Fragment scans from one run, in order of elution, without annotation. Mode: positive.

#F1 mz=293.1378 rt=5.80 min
Peak m/z|Height
145.1016|151
159.1169|185
173.0963|160
173.1326|148
187.1120|212
201.1275|196
205.1225|166
215.1071|160
229.1225|295
233.1171|263
247.1328|272
257.1172|146
275.1289|406
293.1376|1000

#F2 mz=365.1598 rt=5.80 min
Peak m/z|Height
213.1281|286
241.1224|312
255.1378|375
259.1327|292
273.1485|348
283.1326|374
287.1276|277
301.1429|700
319.1544|476
329.1383|449
329.1754|322
347.1494|766
347.1870|289
365.1589|1000

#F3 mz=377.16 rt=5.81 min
Peak m/z|Height
225.1286|139
267.1380|197
271.1333|161
285.1487|198
295.1324|137
299.1277|160
313.1432|352
313.1798|147
331.1544|297
341.1388|204
341.1764|145
359.1492|394
359.1881|170
377.1590|1000

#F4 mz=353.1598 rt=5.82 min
Peak m/z|Height
173.0961|388
187.1119|460
215.1070|376
229.1225|569
243.1378|527
247.1333|415
261.1489|403
271.1329|587
275.1279|521
289.1433|908
307.1537|629
317.1383|726
335.1488|1000
353.1583|994

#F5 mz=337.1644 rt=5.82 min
Peak m/z|Height
213.1272|321
217.1223|335
231.1023|295
231.1380|381
245.1538|328
259.1327|346
273.1128|274
273.1486|608
291.1227|390
291.1589|511
301.1428|614
319.1176|287
319.1544|778
337.1639|1000

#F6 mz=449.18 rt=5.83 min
Peak m/z|Height
173.0965|99
267.1388|94
279.1393|92
311.1653|89
339.1604|117
357.1726|90
367.1507|128
371.1514|95
385.1645|182
403.1743|105
413.1520|154
431.1666|199
447.3474|111
449.1826|1000

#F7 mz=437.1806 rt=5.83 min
Peak m/z|Height
109.0649|207
241.1231|183
267.1378|187
295.1325|202
313.1434|211
327.1601|273
355.1541|315
359.1497|202
373.1651|482
391.1794|270
401.1578|374
405.1569|190
419.1698|504
437.1826|1000

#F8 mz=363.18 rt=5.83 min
Peak m/z|Height
171.1171|253
229.1221|305
257.1173|273
257.1530|291
271.1329|307
281.1539|248
299.1280|390
299.1638|564
317.1384|393
317.1750|341
327.1595|371
345.1331|509
345.1709|594
363.1811|1000

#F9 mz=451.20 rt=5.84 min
Peak m/z|Height
109.0648|659
123.0805|707
157.1011|603
313.1424|601
341.1755|780
369.1707|1000
373.1687|619
387.1433|612
387.1857|828
397.1644|646
415.1777|975
433.1451|704
433.1949|964
447.3459|737

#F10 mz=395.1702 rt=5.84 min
Peak m/z|Height
229.1226|319
243.1382|311
271.1328|367
285.1485|462
289.1433|348
299.1278|267
303.1581|295
313.1428|438
317.1387|396
331.1540|717
349.1655|431
359.1494|613
377.1596|808
395.1696|1000

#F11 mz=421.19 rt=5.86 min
Peak m/z|Height
171.1169|174
241.1229|166
269.1531|191
297.1487|186
311.1639|204
329.1750|164
339.1592|292
357.1329|173
357.1701|413
375.1846|185
385.1681|320
403.1358|210
403.1820|378
421.1876|1000

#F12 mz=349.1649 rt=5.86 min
Peak m/z|Height
171.1168|191
197.1327|208
225.1278|201
243.1375|271
257.1532|268
271.1333|232
285.1487|428
289.1434|207
303.1227|204
303.1592|445
313.1432|372
331.1175|233
331.1544|699
349.1650|1000

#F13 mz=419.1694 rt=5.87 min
Peak m/z|Height
267.1383|94
295.1326|100
309.1481|120
313.1425|111
327.1594|131
337.1428|96
355.1531|184
355.1904|111
373.1623|164
383.1450|156
383.1932|92
401.1551|231
401.1988|95
419.1691|1000

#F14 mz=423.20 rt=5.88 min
Peak m/z|Height
123.0806|441
299.1250|429
313.1412|585
327.1207|428
331.1516|475
341.1364|521
341.1737|432
359.1470|835
359.1853|507
377.1565|564
387.1384|641
387.2617|550
405.1474|1000
405.1909|444

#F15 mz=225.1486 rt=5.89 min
Peak m/z|Height
85.0286|948
107.0856|79
121.1013|99
123.0806|67
123.1169|572
125.0961|54
141.0912|102
149.0963|89
151.0756|125
165.0914|89
167.1068|68
179.1068|75
207.1382|1000
225.1486|307

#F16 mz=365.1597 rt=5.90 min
Peak m/z|Height
171.1170|164
241.1223|200
255.1382|231
259.1328|202
273.1484|223
283.1326|206
287.1274|200
301.1431|427
319.1540|298
329.1384|320
329.1753|207
347.1496|452
347.1865|191
365.1591|1000

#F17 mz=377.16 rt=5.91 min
Peak m/z|Height
225.1275|112
243.1382|140
253.1229|121
267.1378|122
271.1328|139
285.1486|179
313.1429|304
313.1795|118
317.1389|112
331.1540|242
341.1387|188
359.1494|352
359.1870|174
377.1585|1000

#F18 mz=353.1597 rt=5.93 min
Peak m/z|Height
173.0963|327
187.1123|352
229.1222|495
243.1381|540
247.1331|420
261.1478|312
271.1328|469
275.1281|334
289.1433|888
293.1380|309
307.1540|526
317.1385|516
335.1489|845
353.1586|1000

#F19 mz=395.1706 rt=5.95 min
Peak m/z|Height
229.1225|285
243.1380|301
257.1172|269
271.1328|383
285.1481|344
289.1433|297
303.1590|325
313.1426|438
317.1387|258
331.1538|608
349.1654|356
359.1491|490
377.1600|704
395.1689|1000

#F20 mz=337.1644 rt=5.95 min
Peak m/z|Height
171.1171|244
187.1125|250
213.1274|259
217.1224|257
231.1376|363
245.1543|319
255.1383|295
259.1328|274
273.1485|554
291.1591|406
301.1431|412
319.1173|262
319.1541|726
337.1644|1000

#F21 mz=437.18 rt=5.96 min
Peak m/z|Height
107.0855|164
109.0650|175
225.1281|140
313.1451|179
327.1610|207
341.1410|184
345.1724|159
355.1559|215
373.1671|258
391.1791|146
401.1549|245
401.2089|142
419.1671|314
437.1826|1000

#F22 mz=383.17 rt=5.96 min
Peak m/z|Height
107.0857|406
109.0649|409
119.0857|417
199.1116|436
203.1068|405
259.1330|643
273.1485|498
301.1429|738
305.1390|492
319.1543|1000
329.1378|440
337.1655|472
347.1491|937
365.1597|999

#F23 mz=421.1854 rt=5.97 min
Peak m/z|Height
269.1555|180
293.1531|177
297.1471|178
311.1638|267
329.1743|210
339.1591|287
343.1550|189
357.1329|209
357.1702|390
375.1849|219
385.1654|317
403.1355|196
403.1778|465
421.1864|1000

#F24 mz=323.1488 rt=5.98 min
Peak m/z|Height
95.0492|209
145.1013|213
161.0961|203
171.1167|235
199.1122|201
217.1225|328
231.1381|316
245.1180|229
259.1330|504
277.1432|350
287.1276|253
305.1378|520
305.1742|218
323.1483|1000

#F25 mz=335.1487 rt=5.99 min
Peak m/z|Height
157.1015|149
171.1169|145
173.0965|146
225.1277|186
229.1225|229
243.1379|257
271.1329|305
271.1692|192
289.1433|407
299.1272|239
299.1636|159
317.1385|488
317.1748|289
335.1479|1000

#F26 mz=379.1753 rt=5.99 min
Peak m/z|Height
241.1226|198
255.1383|217
269.1533|251
273.1482|217
283.1325|193
287.1638|187
297.1481|306
301.1439|247
315.1587|520
333.1701|352
343.1548|351
361.1273|205
361.1659|580
379.1758|1000

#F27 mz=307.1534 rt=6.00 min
Peak m/z|Height
152.0706|312
159.1171|213
173.1327|230
187.1121|240
201.1272|252
215.1072|213
215.1435|198
243.1380|333
247.1318|195
261.1484|449
289.1082|189
289.1434|530
289.1791|228
307.1534|1000

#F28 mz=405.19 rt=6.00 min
Peak m/z|Height
157.1013|233
171.1172|227
295.1323|253
299.1280|238
313.1434|247
323.1646|293
341.1394|384
341.1761|379
359.1484|364
359.1868|293
369.1715|344
387.1366|451
387.1872|443
405.1935|1000

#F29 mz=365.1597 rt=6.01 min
Peak m/z|Height
241.1228|234
255.1380|270
259.1328|226
273.1483|253
283.1323|201
287.0848|201
287.1278|221
301.1429|489
319.1543|433
329.1382|305
329.1750|200
347.1491|460
347.1866|311
365.1587|1000

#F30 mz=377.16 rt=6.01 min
Peak m/z|Height
157.1015|59
267.1383|83
271.1326|68
285.1485|91
295.1323|53
299.1277|74
313.1432|141
313.1800|57
331.1542|115
341.1384|83
341.1760|66
359.1494|173
359.1865|69
377.1582|1000

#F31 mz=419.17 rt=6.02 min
Peak m/z|Height
253.1219|100
295.1686|100
309.1478|117
313.1432|99
327.1587|144
337.1428|117
355.1535|195
355.1940|128
373.1628|126
383.1437|125
383.1925|100
401.1548|250
401.1984|135
419.1688|1000

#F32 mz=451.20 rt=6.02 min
Peak m/z|Height
95.0496|579
109.0648|618
309.1476|614
327.1589|684
355.1540|604
369.1706|1000
373.1659|542
387.1425|534
387.1844|791
405.1975|557
415.1733|766
433.1440|559
433.1942|973
447.3464|709

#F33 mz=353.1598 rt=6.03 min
Peak m/z|Height
173.0960|305
187.1118|313
215.1074|294
229.1227|418
243.1380|416
247.1337|286
261.1489|379
271.1328|441
275.1281|377
289.1435|702
307.1534|428
317.1382|465
335.1492|698
353.1586|1000

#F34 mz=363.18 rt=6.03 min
Peak m/z|Height
243.1381|191
257.1537|241
271.1348|209
281.1533|225
285.1483|198
299.1278|283
299.1639|413
303.1584|226
317.1383|305
317.1753|253
327.1595|355
345.1329|317
345.1705|541
363.1802|1000

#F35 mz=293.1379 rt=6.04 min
Peak m/z|Height
101.0599|296
145.1015|201
159.1172|269
187.1119|411
201.1278|233
205.1231|212
215.1069|264
229.1226|385
233.1161|236
247.1326|529
257.1174|205
275.1279|532
275.1638|284
293.1377|1000

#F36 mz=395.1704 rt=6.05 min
Peak m/z|Height
157.1019|209
161.0961|208
271.1326|266
285.1483|331
289.1428|289
299.1267|218
303.1586|276
313.1427|433
317.1384|303
331.1539|613
349.1649|350
359.1490|371
377.1599|597
395.1685|1000

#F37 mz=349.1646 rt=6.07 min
Peak m/z|Height
157.1015|167
211.1130|162
225.1281|185
229.1228|177
243.1380|241
257.1538|278
267.1381|203
271.1331|201
285.1483|440
289.1442|161
303.1588|434
313.1429|328
331.1544|568
349.1656|1000

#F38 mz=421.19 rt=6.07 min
Peak m/z|Height
109.0650|133
269.1532|135
297.1481|143
311.1287|137
311.1640|199
325.1437|147
329.1747|171
339.1596|238
343.1548|133
357.1702|342
375.1812|214
385.1647|265
403.1774|381
421.1866|1000

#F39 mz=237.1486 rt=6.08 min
Peak m/z|Height
107.0857|50
121.0649|60
131.0858|51
133.1012|54
135.0806|76
149.0965|58
159.1171|249
163.0755|98
177.0913|55
177.1275|105
181.0862|145
191.1068|74
219.1379|104
237.1488|1000

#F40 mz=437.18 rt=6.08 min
Peak m/z|Height
107.0858|191
109.0649|215
157.1013|212
309.1476|192
313.1427|248
327.1583|232
341.1385|204
355.1543|262
373.1641|341
391.1749|201
401.1545|384
401.1984|202
419.1682|419
437.1817|1000

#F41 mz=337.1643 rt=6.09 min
Peak m/z|Height
110.0716|286
159.1170|260
171.1170|254
185.1326|250
213.1276|252
231.1383|316
245.1534|360
255.1382|304
259.1323|298
273.1485|644
291.1590|434
301.1426|495
319.1541|788
337.1641|1000

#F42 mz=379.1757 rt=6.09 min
Peak m/z|Height
213.1274|184
241.1233|192
255.1375|258
269.1536|264
273.1483|215
283.1329|187
297.1479|273
301.1432|292
315.1586|518
333.1326|198
333.1697|281
343.1546|393
361.1655|586
379.1754|1000

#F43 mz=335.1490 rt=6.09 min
Peak m/z|Height
157.1012|160
171.1170|150
187.1120|155
229.1227|226
243.1383|274
271.1328|336
271.1689|177
275.1278|149
289.1435|430
299.1275|198
299.1642|188
317.1384|442
317.1746|290
335.1477|1000

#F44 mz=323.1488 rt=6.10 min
Peak m/z|Height
107.0856|242
119.0857|224
157.1015|224
171.1171|296
217.1228|336
231.1382|343
245.1179|244
259.1328|479
277.1435|460
287.1275|290
287.1636|292
305.1375|608
305.1744|347
323.1475|1000

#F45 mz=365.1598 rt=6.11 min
Peak m/z|Height
213.1276|199
241.1223|285
255.1380|224
259.1331|234
273.1484|290
283.1328|204
287.1274|209
301.1432|427
319.1541|354
329.1379|325
329.1748|242
347.1489|450
347.1862|308
365.1583|1000

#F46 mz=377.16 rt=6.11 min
Peak m/z|Height
83.0493|118
129.0547|365
167.1434|283
239.1644|253
267.1378|120
271.1331|118
285.1483|134
313.1429|214
315.1582|116
331.1540|250
341.1385|136
359.1494|319
359.1873|124
377.1583|1000

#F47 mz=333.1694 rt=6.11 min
Peak m/z|Height
157.1015|120
171.1175|162
227.1435|156
241.1225|147
241.1588|137
243.1385|147
269.1179|122
269.1536|353
287.1282|196
287.1641|396
297.1485|171
315.1227|170
315.1584|1000
333.1698|604

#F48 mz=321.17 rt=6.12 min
Peak m/z|Height
157.1015|196
215.1070|229
215.1432|214
229.1226|227
243.1385|208
257.1185|207
257.1538|379
261.1483|191
275.1280|316
275.1642|338
285.1487|296
303.1225|274
303.1592|560
321.1699|1000

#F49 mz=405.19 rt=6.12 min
Peak m/z|Height
281.1537|203
299.1646|183
313.1427|186
313.1733|187
323.1645|225
327.1594|195
341.1394|237
341.1760|424
359.1481|193
359.1872|235
369.1709|342
387.1364|351
387.1854|428
405.1922|1000

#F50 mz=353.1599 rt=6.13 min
Peak m/z|Height
173.0963|308
187.1119|306
215.1067|283
229.1226|391
243.1382|332
247.1319|273
261.1478|302
271.1336|437
275.1286|420
289.1439|792
307.1543|406
317.1390|608
335.1498|709
353.1594|1000

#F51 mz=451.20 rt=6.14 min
Peak m/z|Height
107.0856|329
109.0648|385
123.0808|339
135.0804|303
173.0958|368
313.1434|325
327.1591|390
355.1535|317
369.1705|455
387.1818|513
415.1738|391
433.1892|602
447.3482|323
451.2048|1000

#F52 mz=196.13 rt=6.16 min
Peak m/z|Height
105.0701|22
107.0857|22
113.9637|42
122.0964|25
131.9744|41
150.0913|104
150.1276|27
152.1071|21
178.1228|1000
196.1334|877

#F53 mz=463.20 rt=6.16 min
Peak m/z|Height
107.0856|163
119.0856|156
135.0807|138
171.1171|140
339.1593|142
353.1756|174
357.1700|141
381.1700|154
385.1663|141
399.1800|235
427.1736|242
445.1844|259
447.3465|132
463.2014|1000

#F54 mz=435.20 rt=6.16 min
Peak m/z|Height
109.0649|469
241.1228|433
255.1383|445
325.1435|494
325.1800|418
353.1378|450
353.1751|699
371.1443|698
371.1893|1000
389.1525|565
389.2055|428
399.1835|716
417.1525|733
417.2001|995

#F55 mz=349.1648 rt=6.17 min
Peak m/z|Height
157.1013|180
171.1169|163
225.1278|168
243.1380|237
257.1536|262
267.1378|168
271.1327|210
285.1484|408
289.1434|170
303.1221|162
303.1587|424
313.1429|248
331.1541|631
349.1646|1000

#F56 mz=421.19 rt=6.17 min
Peak m/z|Height
119.0856|129
133.1011|130
269.1531|148
297.1482|211
311.1636|206
329.1749|149
339.1592|239
343.1554|181
357.1703|314
375.1814|209
385.1646|307
403.1349|123
403.1758|354
421.1852|1000

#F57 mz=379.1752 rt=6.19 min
Peak m/z|Height
157.1013|184
173.0964|185
255.1380|268
269.1536|263
273.1481|223
283.1322|187
297.1482|325
301.1429|234
315.1585|517
333.1700|319
343.1542|447
361.1273|193
361.1649|557
379.1748|1000

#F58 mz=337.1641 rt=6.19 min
Peak m/z|Height
145.1013|286
171.1169|277
185.1328|303
213.1272|312
217.1223|266
231.1382|372
245.1534|346
255.1382|262
259.1327|282
273.1483|718
291.1591|458
301.1429|507
319.1541|836
337.1639|1000

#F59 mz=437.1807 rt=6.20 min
Peak m/z|Height
135.0807|157
225.1275|150
229.1226|150
313.1430|184
327.1595|183
341.1388|147
355.1544|240
359.1483|173
373.1654|272
391.1754|191
401.1551|286
405.1559|159
419.1677|311
437.1798|1000

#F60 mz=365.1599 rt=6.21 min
Peak m/z|Height
213.1278|199
241.1227|219
255.1384|302
259.1333|215
273.1486|257
283.1328|250
301.1431|420
301.1794|223
319.1543|337
329.1382|263
329.1751|235
347.1487|453
347.1868|300
365.1582|1000

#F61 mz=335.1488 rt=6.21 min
Peak m/z|Height
171.1172|155
173.0962|161
215.1073|150
229.1223|194
243.1382|246
271.1333|356
271.1690|256
289.1436|423
289.1798|149
299.1639|213
303.8973|159
317.1385|396
317.1754|293
335.1476|1000

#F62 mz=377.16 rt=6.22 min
Peak m/z|Height
225.1281|118
253.1229|116
267.1376|174
269.1539|124
271.1328|151
285.1484|179
295.1326|123
313.1428|280
313.1793|149
331.1540|279
341.1754|140
359.1487|335
359.1865|168
377.1585|1000

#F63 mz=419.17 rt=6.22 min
Peak m/z|Height
109.0647|73
119.0858|79
133.1014|75
281.1533|80
313.1424|72
327.1585|97
355.1539|114
355.1917|102
373.1618|123
383.1493|74
383.1919|98
401.1537|177
401.2055|128
419.1676|1000

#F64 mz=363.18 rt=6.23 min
Peak m/z|Height
105.0701|296
119.0857|245
257.1538|282
271.1333|280
271.1694|277
281.1536|265
285.1483|277
299.1636|576
317.1384|361
317.1751|398
327.1594|373
345.1334|364
345.1708|625
363.1807|1000

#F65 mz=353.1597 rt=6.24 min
Peak m/z|Height
159.1173|342
187.1119|333
229.1225|462
243.1380|414
247.1323|336
261.1477|451
271.1323|436
275.1272|438
289.1434|664
307.1539|534
317.1381|708
317.1747|339
335.1485|887
353.1578|1000

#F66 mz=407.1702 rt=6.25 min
Peak m/z|Height
255.1379|175
283.1330|159
297.1483|174
315.1588|154
325.1431|212
329.1388|159
343.1543|323
343.1911|188
361.1651|226
371.1444|228
371.1903|196
389.1544|316
389.1977|211
407.1683|1000

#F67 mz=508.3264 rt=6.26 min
Peak m/z|Height
93.0700|95
110.0966|976
134.0966|86
136.1122|270
162.1280|106
246.1853|237
262.2160|99
290.2117|152
410.3062|121
416.3154|77
434.3267|250
472.3060|285
490.2388|86
490.3167|1000

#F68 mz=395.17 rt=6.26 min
Peak m/z|Height
93.0701|263
243.1382|271
271.1328|282
285.1485|394
289.1435|246
303.1588|258
313.1429|427
317.1383|322
331.1538|565
349.1652|437
359.1489|500
359.1867|259
377.1585|701
395.1703|1000

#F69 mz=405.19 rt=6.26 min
Peak m/z|Height
119.0857|170
211.1118|155
281.1535|188
295.1689|184
323.1645|188
327.1596|206
341.1378|194
341.1751|377
359.1491|229
359.1853|204
369.1709|221
387.1353|312
387.1854|371
405.1917|1000

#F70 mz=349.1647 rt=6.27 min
Peak m/z|Height
157.1015|175
171.1167|154
225.1281|161
243.1382|261
257.1537|285
267.1383|154
271.1332|197
285.1484|437
289.1439|197
303.1589|375
313.1431|301
331.1542|555
331.1912|180
349.1642|1000

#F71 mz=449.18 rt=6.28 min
Peak m/z|Height
109.0651|125
133.1015|136
311.1267|135
325.1434|122
325.1741|133
367.1904|128
385.1616|170
385.2032|126
413.1498|138
413.2067|164
417.1547|121
431.1622|271
431.2133|123
449.1782|1000

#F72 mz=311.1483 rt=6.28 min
Peak m/z|Height
83.0493|165
121.0648|150
173.0962|173
174.1279|242
187.1120|262
191.1067|195
205.1225|514
215.1070|239
229.1221|153
233.1174|857
247.1325|306
265.1431|1000
293.1379|245
311.1483|418

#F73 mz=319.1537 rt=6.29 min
Peak m/z|Height
145.1011|126
171.1173|189
185.1325|131
187.1118|130
199.1120|137
213.1277|182
227.1436|169
255.1382|294
259.1333|167
273.1488|366
283.1331|154
301.1436|415
301.1799|231
319.1539|1000

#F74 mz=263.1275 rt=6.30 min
Peak m/z|Height
83.0494|166
105.0700|279
121.0650|286
133.0650|201
135.0805|291
151.0756|746
171.1170|133
175.1121|206
189.1276|317
193.1226|172
199.1120|169
217.1228|1000
235.1331|349
263.1277|363

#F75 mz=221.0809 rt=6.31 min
Peak m/z|Height
105.0700|45
119.0857|63
133.0651|39
133.1014|50
147.0806|64
147.1169|39
151.0757|77
161.0964|76
175.0757|111
175.1120|80
179.0706|1000
193.0861|74
203.1066|80
221.0814|312

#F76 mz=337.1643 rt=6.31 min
Peak m/z|Height
157.1014|186
213.1279|192
217.1230|195
227.1436|210
231.1382|244
245.1543|295
255.1379|233
259.1326|236
273.1488|536
277.1439|246
291.1594|463
301.1433|333
319.1546|738
337.1643|1000

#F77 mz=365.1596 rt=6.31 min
Peak m/z|Height
171.1168|257
241.1225|247
255.1378|237
259.1333|217
273.1488|248
287.1278|237
301.1433|399
301.1796|263
319.1545|348
329.1385|300
329.1756|282
347.1491|501
347.1868|362
365.1583|1000

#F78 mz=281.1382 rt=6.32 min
Peak m/z|Height
133.1013|119
135.0806|168
147.1170|126
151.0757|309
175.1120|172
189.1276|153
193.1226|117
203.1071|119
217.1229|649
221.1173|167
235.1329|497
245.1175|124
263.1272|467
281.1375|1000

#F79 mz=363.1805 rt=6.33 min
Peak m/z|Height
229.1225|219
243.1379|224
257.1541|265
271.1336|200
271.1678|207
285.1486|249
299.1281|210
299.1640|497
317.1383|252
317.1750|345
327.1595|361
345.1334|281
345.1708|618
363.1802|1000

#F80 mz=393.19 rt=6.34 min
Peak m/z|Height
255.1380|331
269.1529|322
283.1330|342
283.1690|319
301.1428|332
311.1641|411
315.1588|311
329.1378|465
329.1753|531
347.1483|397
357.1706|572
375.1429|415
375.1814|666
393.1915|1000

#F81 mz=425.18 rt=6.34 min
Peak m/z|Height
95.0856|327
119.0861|365
187.1120|322
203.1070|324
241.1228|329
315.1599|396
329.1389|324
343.1547|420
347.1491|434
361.1655|531
379.1766|364
389.1557|622
407.1717|529
425.1815|1000

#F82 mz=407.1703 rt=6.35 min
Peak m/z|Height
283.1331|140
297.1480|168
315.1588|135
325.1431|148
329.1382|154
343.1544|240
343.1913|138
361.1657|206
371.1469|228
371.1855|144
375.1412|128
389.1547|337
389.2060|221
407.1686|1000

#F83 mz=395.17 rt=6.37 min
Peak m/z|Height
229.1233|287
243.1392|335
257.1538|293
271.1333|353
285.1485|462
289.1431|318
303.1593|299
313.1433|396
317.1385|390
331.1539|687
349.1651|476
359.1488|476
377.1597|695
395.1686|1000

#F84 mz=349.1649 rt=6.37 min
Peak m/z|Height
107.0856|145
157.1015|165
171.1172|191
225.1281|142
229.1223|146
243.1384|234
257.1537|260
271.1326|194
285.1486|479
303.1590|365
313.1432|273
331.1543|596
331.1915|185
349.1646|1000

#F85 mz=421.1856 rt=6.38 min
Peak m/z|Height
93.0700|126
107.0855|122
119.0858|112
171.1175|120
197.1319|117
283.1325|116
297.1484|137
311.1635|154
339.1599|208
357.1701|250
375.1815|169
385.1617|204
403.1746|348
421.1868|1000

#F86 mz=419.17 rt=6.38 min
Peak m/z|Height
119.0850|85
133.1008|86
281.1515|94
313.1410|93
327.1566|91
337.1772|99
355.1558|133
355.1856|113
373.1612|122
383.1436|120
383.1907|92
401.1523|176
401.1949|128
419.1651|1000

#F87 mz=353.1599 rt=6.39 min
Peak m/z|Height
173.0962|381
229.1231|521
243.1384|386
247.1332|379
257.1180|374
261.1479|419
271.1332|479
275.1281|501
289.1433|787
307.1536|639
317.1385|571
317.1755|425
335.1491|786
353.1581|1000

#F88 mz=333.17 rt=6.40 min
Peak m/z|Height
157.1016|164
171.1174|147
199.1124|156
213.1278|146
227.1435|151
241.1592|148
255.1375|162
269.1536|298
287.1281|144
287.1642|320
297.1479|158
315.1222|238
315.1589|482
333.1699|1000

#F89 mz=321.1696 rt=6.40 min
Peak m/z|Height
157.1014|247
171.1170|261
187.1122|245
215.1074|268
229.1224|253
243.1383|265
257.1538|423
261.1479|237
275.1282|329
275.1643|370
285.1486|317
303.1220|318
303.1589|696
321.1695|1000

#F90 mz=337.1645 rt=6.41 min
Peak m/z|Height
119.0858|236
145.1014|264
171.1171|279
213.1277|269
217.1230|286
231.1381|378
245.1536|353
255.1383|232
259.1330|271
273.1487|644
291.1594|523
301.1432|439
319.1547|801
337.1646|1000

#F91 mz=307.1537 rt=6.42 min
Peak m/z|Height
145.1015|219
161.0966|169
173.1329|172
187.1121|232
201.1275|322
215.1435|190
229.1229|210
243.1383|541
247.1331|190
261.1487|383
271.1328|189
289.1436|541
289.1797|251
307.1529|1000

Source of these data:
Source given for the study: environmental samples
MS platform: Q Exactive
Study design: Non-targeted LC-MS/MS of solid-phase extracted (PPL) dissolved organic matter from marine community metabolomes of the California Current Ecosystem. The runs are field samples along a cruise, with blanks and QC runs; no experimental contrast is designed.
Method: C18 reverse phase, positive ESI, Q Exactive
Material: seawater dissolved organic matter
Latitude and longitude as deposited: 34.85 N, 121.45 W
Extract: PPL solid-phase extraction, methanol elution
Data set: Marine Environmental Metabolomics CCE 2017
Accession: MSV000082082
